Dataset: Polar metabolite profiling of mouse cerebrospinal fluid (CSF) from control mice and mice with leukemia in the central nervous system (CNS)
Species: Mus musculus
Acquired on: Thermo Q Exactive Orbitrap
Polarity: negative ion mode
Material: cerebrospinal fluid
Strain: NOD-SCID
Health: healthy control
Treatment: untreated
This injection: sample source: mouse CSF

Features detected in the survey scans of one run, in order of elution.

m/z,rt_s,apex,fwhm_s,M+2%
154.996,363,2.1e6,5,-
322.989,363,1.4e6,22,-
257.872,363,1.1e6,9,-
586.993,363,1.1e6,16,-
201.992,363,9.4e5,13,-
113.024,363,9.1e5,8,-
243.051,363,7.3e5,6,-
230.009,363,6.7e5,5,-
271.035,363,6.4e5,5,-
277.944,363,5.0e5,5,-
759.973,365,5.4e6,49,-
245.015,365,3.8e6,33,-
108.004,365,1.2e6,14,-
201.041,365,1.1e6,10,-
136.033,365,8.6e5,19,-
121.041,365,6.6e5,8,-
244.008,365,4.8e5,14,-
275.041,365,4.7e5,5,-
84.331,365,4.6e5,29,-
111.009,366,1.9e6,21,-
125.024,366,8.5e5,14,-
416.947,367,4.5e6,3,-
148.044,368,1.5e6,6,-
394.765,368,9.2e5,6,-
149.046,368,7.5e5,16,-
88.106,368,6.7e5,19,-
99.009,369,2.3e6,24,-
261.062,369,1.5e6,11,-
123.994,369,8.8e5,8,-
310.977,369,8.1e5,5,-
259.970,369,5.8e5,8,-
394.758,371,2.5e6,6,-
153.992,371,1.6e6,11,-
257.996,371,1.3e6,10,-
156.001,371,9.2e5,13,-
594.979,371,7.5e5,13,-
131.035,371,7.3e5,13,-
274.000,371,6.2e5,5,-
394.824,371,4.8e5,5,-
217.020,372,1.7e6,40,-
277.009,372,1.5e6,40,-
394.916,372,1.2e6,19,-
303.053,372,1.1e6,12,-
155.035,372,6.4e5,8,-
84.332,372,5.0e5,22,-
760.968,374,2.8e6,46,-
203.083,374,1.2e6,21,-
184.025,374,6.8e5,24,-
98.994,374,5.0e5,6,-
89.027,376,2.1e6,8,-
395.995,376,1.9e6,10,-
395.990,376,9.6e5,5,-
208.037,376,6.5e5,6,-
273.006,376,6.2e5,11,-
198.986,376,5.8e5,6,-
795.940,376,5.7e5,16,-
287.058,376,5.0e5,3,-
229.977,377,7.9e5,5,-
395.023,377,6.9e5,10,-
135.057,377,6.5e5,14,-
277.018,377,5.2e5,11,-
399.960,377,5.0e5,3,-
627.948,377,4.9e5,6,-
394.759,379,1.9e6,9,-
199.025,379,7.9e5,6,-
349.060,379,5.4e5,13,-
246.067,379,4.9e5,10,-
366.987,379,4.8e5,3,-
152.035,379,4.7e5,6,-
148.044,380,3.4e6,16,-
566.978,380,1.1e6,33,-
201.088,380,1.1e6,17,-
197.977,380,7.9e5,10,-
726.996,380,7.3e5,17,-
160.062,380,6.8e5,14,-
274.980,380,6.1e5,7,-
555.021,382,4.5e5,6,-
171.005,382,3.4e6,33,-
71.014,382,3.1e6,24,-
235.046,382,9.1e5,30,-
306.967,382,9.1e5,5,-
394.909,382,6.2e5,3,-
366.971,382,5.3e5,29,-
82.030,382,4.8e5,17,-
154.058,384,2.0e6,24,-
141.019,384,1.8e6,27,-
118.999,384,5.2e5,8,-
556.982,385,6.1e5,21,-
89.047,385,5.7e5,17,-
199.991,385,5.2e5,40,-
165.067,385,5.2e5,16,-
153.031,385,4.5e5,6,-
247.046,386,6.1e5,30,-
426.938,387,4.1e6,5,-
159.030,387,4.0e6,22,-
583.016,387,3.8e6,4,-
289.037,387,3.5e6,3,-
243.032,387,2.9e6,21,-
99.009,387,1.8e6,21,-
395.170,387,1.7e6,7,-
394.752,387,1.6e6,4,-
403.069,387,1.3e6,3,-
582.019,387,1.1e6,4,-
201.058,387,1.0e6,27,-
689.027,387,8.3e5,5,-
288.041,387,8.1e5,4,-
814.921,387,7.0e5,8,-
295.885,387,5.4e5,19,-
121.051,387,5.1e5,11,-
148.044,388,2.9e6,6,-
100.040,388,2.7e6,49,-
245.039,388,1.5e6,128,-
337.042,388,1.4e6,33,-
115.021,388,1.3e6,29,-
98.025,388,1.1e6,38,-
287.058,388,7.7e5,25,-
214.053,388,5.8e5,27,-
525.009,388,5.1e5,14,-
158.046,388,4.8e5,14,-
586.009,388,4.7e5,15,-
178.072,388,4.5e5,30,-
89.027,390,2.3e6,17,-
89.028,390,1.8e6,6,-
91.029,390,1.6e6,35,-
187.049,390,8.6e5,14,-
139.051,390,7.4e5,21,-
245.048,390,6.2e5,21,-
148.033,390,6.2e5,13,-
239.077,390,4.7e5,5,-
178.044,390,4.6e5,8,-
242.036,391,7.8e5,10,-
161.009,391,3.6e6,33,-
359.080,391,1.1e6,21,-
157.062,391,8.9e5,19,-
89.002,391,7.7e5,27,-
181.072,391,6.2e5,11,-
391.071,391,5.3e5,29,-
172.025,393,2.4e6,25,-
288.918,393,8.5e5,21,-
306.967,393,6.3e5,3,-
288.053,395,8.0e5,43,-
221.012,395,5.7e5,4,-
834.904,395,4.8e5,21,-
315.053,395,4.8e5,3,-
89.027,396,1.9e6,16,-
217.053,396,1.3e6,30,-
198.041,396,7.2e5,35,-
275.058,396,7.0e5,22,-
89.021,398,7.3e5,11,-
200.998,399,4.7e5,37,-
123.902,399,4.5e5,32,-
163.061,401,3.1e6,17,-
260.046,401,2.4e6,29,-
460.901,401,7.5e5,45,-
166.054,401,4.9e5,37,-
143.035,401,4.6e5,18,-
172.025,403,2.1e6,14,-
262.046,403,1.1e6,22,-
229.083,403,6.3e5,21,-
89.047,403,5.2e5,11,-
103.040,404,4.6e6,41,-
224.086,405,7.4e5,16,-
355.052,406,1.0e6,43,-
277.074,406,8.7e5,13,-
146.018,406,6.2e5,32,-
394.750,406,5.0e5,8,-
197.977,406,4.7e5,6,-
395.995,406,4.6e5,7,-
111.009,407,3.8e6,13,-
243.062,407,1.6e6,17,-
99.009,407,1.5e6,8,-
270.102,407,5.0e5,35,-
101.024,409,5.4e6,62,-
286.919,409,1.3e6,60,-
458.902,409,1.2e6,43,-
237.125,409,5.3e5,29,-
179.056,411,1.1e6,56,-
148.062,411,7.2e5,52,-
221.067,414,7.6e5,19,-
155.010,417,2.7e6,27,-
173.001,417,7.4e5,8,-
365.037,419,3.7e6,22,-
117.019,419,2.5e6,21,-
568.983,419,1.4e6,25,-
134.046,420,5.0e5,14,-
169.008,420,4.7e5,14,-
287.041,422,3.2e6,29,-
173.001,422,1.1e6,13,-
435.079,422,5.1e5,19,-
369.008,423,7.7e5,8,-
217.003,423,5.4e5,19,-
421.063,423,4.5e5,17,-
99.009,425,1.5e6,16,-
173.016,425,1.1e6,10,-
334.059,425,8.4e5,17,-
306.064,425,8.0e5,13,-
451.074,425,7.0e5,17,-
411.043,425,6.9e5,13,-
397.026,425,4.8e5,20,-
352.079,425,4.7e5,22,-
351.074,426,4.2e6,16,-
201.026,426,2.0e6,25,-
317.033,426,6.3e5,15,-
191.039,426,5.5e5,29,-
168.030,426,4.6e5,25,-
426.938,428,4.6e6,3,11
138.986,428,4.3e6,6,-
229.987,428,2.4e6,3,-
119.035,428,2.1e6,56,-
422.996,428,1.1e6,4,-
226.018,428,9.9e5,21,-
122.991,428,9.7e5,5,-
351.979,428,8.0e5,4,-
280.104,428,8.0e5,14,-
141.017,428,6.4e5,13,-
206.067,428,5.4e5,24,-
307.048,429,5.0e6,10,-
327.057,430,4.7e6,4,-
215.020,430,4.5e6,37,-
369.014,430,2.4e6,4,-
345.028,430,2.3e6,12,-
430.018,430,1.9e6,20,-
164.028,430,1.7e6,13,-
306.053,430,1.5e6,13,-
433.080,430,1.3e6,22,-
350.078,430,1.2e6,15,-
279.053,430,1.2e6,11,-
290.069,430,7.8e5,10,-
403.089,430,6.5e5,14,-
473.075,431,5.6e5,6,-
322.123,431,4.8e5,10,-
116.072,431,5.5e6,21,-
122.086,431,4.0e6,21,-
290.057,431,3.3e6,4,-
465.070,431,2.9e6,8,-
116.035,431,2.5e6,41,-
147.066,431,1.8e6,8,-
539.007,431,1.5e6,6,-
349.059,431,1.0e6,5,-
495.080,431,9.6e5,8,-
347.063,431,9.6e5,12,-
295.056,431,8.9e5,17,-
359.044,431,8.7e5,5,-
506.083,431,7.8e5,6,-
386.973,431,7.4e5,8,-
271.057,431,7.4e5,8,-
464.073,431,6.1e5,6,-
276.073,431,6.0e5,8,-
333.063,431,5.8e5,9,-
373.059,431,4.8e5,6,-
557.985,431,4.5e5,8,-
407.064,432,5.2e6,4,-
507.080,432,2.3e6,5,-
379.069,432,1.8e6,5,-
391.069,432,1.6e6,6,-
364.058,432,1.3e6,5,-
318.064,432,6.9e5,5,-
409.080,432,5.1e5,6,-
305.070,432,4.6e5,9,-
146.046,433,5.5e6,10,-
730.993,433,5.0e6,6,-
319.048,433,4.2e6,6,-
187.073,433,3.6e6,6,-
435.060,433,3.1e6,7,-
247.063,433,2.9e6,4,-
557.019,433,2.8e6,5,-
321.064,433,2.5e6,4,-
313.057,433,2.2e6,7,-
363.075,433,2.2e6,5,-
362.042,433,2.2e6,14,-
151.051,433,2.1e6,11,-
259.046,433,2.1e6,8,-
364.070,433,2.0e6,6,-
361.078,433,2.0e6,19,-
463.091,433,1.9e6,5,-
152.035,433,1.9e6,21,-
315.073,433,1.9e6,8,-
169.018,433,1.8e6,8,-
421.080,433,1.7e6,5,-
144.030,433,1.6e6,35,-
122.007,433,1.5e6,6,-
229.035,433,1.4e6,16,-
588.040,433,1.4e6,7,-
406.068,433,1.4e6,4,-
91.249,433,1.3e6,8,-
377.073,433,1.3e6,11,-
167.005,433,1.3e6,13,-
73.029,433,1.2e6,45,-
203.056,433,1.2e6,14,-
479.086,433,1.1e6,6,-
137.036,433,1.1e6,33,-
537.091,433,1.1e6,6,-
418.068,433,1.0e6,7,-
169.062,433,1.0e6,10,-
232.046,433,9.9e5,7,-
393.084,433,9.6e5,4,-
451.091,433,9.1e5,5,-
569.019,433,8.8e5,5,-
345.064,433,8.4e5,8,-
246.062,433,8.4e5,8,-
273.062,433,8.3e5,9,-
403.069,433,8.3e5,11,-
275.057,433,7.9e5,8,-
264.044,433,7.7e5,15,-
344.031,433,7.3e5,12,-
388.058,433,7.3e5,6,-
286.057,433,7.2e5,11,-
270.062,433,7.1e5,7,-
447.059,433,7.1e5,8,-
379.053,433,6.9e5,8,-
461.061,433,6.9e5,8,-
504.987,433,6.9e5,4,-
315.053,433,6.8e5,6,-
452.041,433,6.4e5,7,-
303.084,433,6.4e5,9,-
208.055,433,6.4e5,10,-
390.074,433,6.3e5,8,-
359.030,433,6.3e5,8,-
257.011,433,6.3e5,3,-
420.068,433,6.1e5,6,-
320.068,433,6.0e5,3,-
256.046,433,5.9e5,13,-
395.064,433,5.7e5,6,-
434.075,433,5.5e5,5,-
533.096,433,5.5e5,11,-
98.025,433,5.5e5,13,-
416.052,433,5.0e5,11,-
378.988,433,5.0e5,5,-
330.084,433,4.9e5,7,-
420.084,433,4.7e5,6,-
435.095,433,4.6e5,7,-
449.060,433,4.5e5,6,-
301.068,433,4.5e5,10,-
393.049,434,3.3e6,6,74
292.011,434,3.3e6,8,-
437.075,434,1.7e6,5,-
400.056,434,1.2e6,5,-
387.059,434,9.6e5,7,-
283.046,434,8.4e5,7,-
237.062,434,8.2e5,13,-
389.040,434,7.2e5,6,-
434.063,434,6.8e5,6,-
392.053,434,6.6e5,6,-
288.073,434,5.0e5,6,-
133.014,434,5.4e6,8,-
329.019,434,4.7e6,4,-
113.024,434,4.6e6,11,-
204.051,434,4.5e6,10,-
90.028,434,4.2e6,10,-
169.014,434,4.1e6,10,-
189.041,434,4.0e6,11,-
277.037,434,4.0e6,5,-
201.041,434,3.9e6,13,-
173.026,434,3.8e6,6,-
155.046,434,3.7e6,8,-
593.960,434,3.4e6,8,11
174.041,434,3.3e6,10,-
300.073,434,3.2e6,6,-
246.030,434,3.2e6,5,-
365.010,434,3.1e6,6,-
318.051,434,2.7e6,5,-
165.067,434,2.4e6,38,-
202.040,434,2.3e6,5,-
277.057,434,2.2e6,9,-
142.015,434,2.2e6,11,-
199.025,434,2.2e6,13,-
301.038,434,2.1e6,5,-
272.972,434,2.0e6,5,-
175.025,434,1.9e6,14,-
389.054,434,1.9e6,6,-
139.999,434,1.9e6,5,-
368.982,434,1.8e6,7,-
140.035,434,1.8e6,70,-
419.051,434,1.7e6,5,-
83.014,434,1.6e6,19,-
218.039,434,1.5e6,6,-
361.045,434,1.4e6,4,-
401.040,434,1.3e6,5,-
258.062,434,1.3e6,8,-
347.043,434,1.2e6,10,-
384.051,434,1.2e6,4,-
357.048,434,1.1e6,6,-
183.030,434,1.1e6,33,-
364.042,434,1.1e6,10,-
150.002,434,1.1e6,10,-
320.080,434,1.0e6,5,-
394.081,434,1.0e6,5,-
188.057,434,9.9e5,11,-
436.091,434,9.6e5,5,-
234.062,434,9.4e5,8,-
303.073,434,9.4e5,10,-
274.025,434,9.0e5,5,-
579.103,434,8.6e5,6,-
419.084,434,8.5e5,13,-
91.029,434,8.1e5,6,-
385.089,434,8.0e5,13,-
123.015,434,7.7e5,6,-
399.072,434,7.1e5,5,-
153.031,434,6.9e5,8,-
248.078,434,6.8e5,28,-
